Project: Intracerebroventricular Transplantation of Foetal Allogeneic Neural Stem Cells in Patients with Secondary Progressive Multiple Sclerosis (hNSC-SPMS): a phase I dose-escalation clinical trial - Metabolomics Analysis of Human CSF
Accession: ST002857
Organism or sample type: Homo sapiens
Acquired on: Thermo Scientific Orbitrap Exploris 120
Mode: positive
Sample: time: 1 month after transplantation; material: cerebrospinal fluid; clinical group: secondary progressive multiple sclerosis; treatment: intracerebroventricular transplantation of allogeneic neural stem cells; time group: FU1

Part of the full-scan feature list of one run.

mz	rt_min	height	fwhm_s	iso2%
469.3137	2.78	1.8e5	1	-
312.3262	2.78	8.6e4	3	-
629.0984	2.78	7.6e4	1	-
923.1944	2.78	5.9e4	6	-
113.0711	2.79	6.6e5	1	-
124.0870	2.79	5.6e5	1	-
540.1242	2.79	5.2e5	1	33
87.0917	2.79	9.7e4	1	-
773.5895	2.79	5.4e4	5	-
338.3419	2.79	5.4e5	3	-
523.0977	2.79	3.7e5	1	24
619.4397	2.79	2.4e5	3	-
813.6848	2.79	8.7e4	5	-
67.0416	2.79	5.7e4	8	-
429.0887	2.79	6.8e5	1	24
401.0754	2.79	6.1e5	1	-
430.9138	2.79	4.0e5	1	-
788.5571	2.79	2.4e5	2	-
447.0999	2.79	2.3e5	2	21
898.5550	2.79	1.5e5	2	-
359.0286	2.79	1.3e5	2	-
216.9227	2.79	1.3e5	2	-
814.5727	2.79	1.1e5	2	-
918.5417	2.79	1.0e5	2	-
403.0724	2.79	9.5e4	1	-
553.1005	2.79	8.7e4	2	-
175.0341	2.79	7.9e4	1	-
732.6105	2.79	6.2e4	3	-
796.5262	2.79	6.1e4	2	-
942.5410	2.79	5.7e4	1	-
940.5275	2.79	5.4e4	2	-
944.5579	2.79	5.2e4	2	-
486.1468	2.80	9.4e5	1	16
362.9264	2.80	7.1e5	1	-
114.0735	2.80	6.5e5	2	-
135.0030	2.80	5.8e5	1	-
850.5549	2.80	5.3e5	2	13
828.5520	2.80	5.1e5	2	-
415.0369	2.80	5.1e5	1	22
575.4133	2.80	5.1e5	2	9
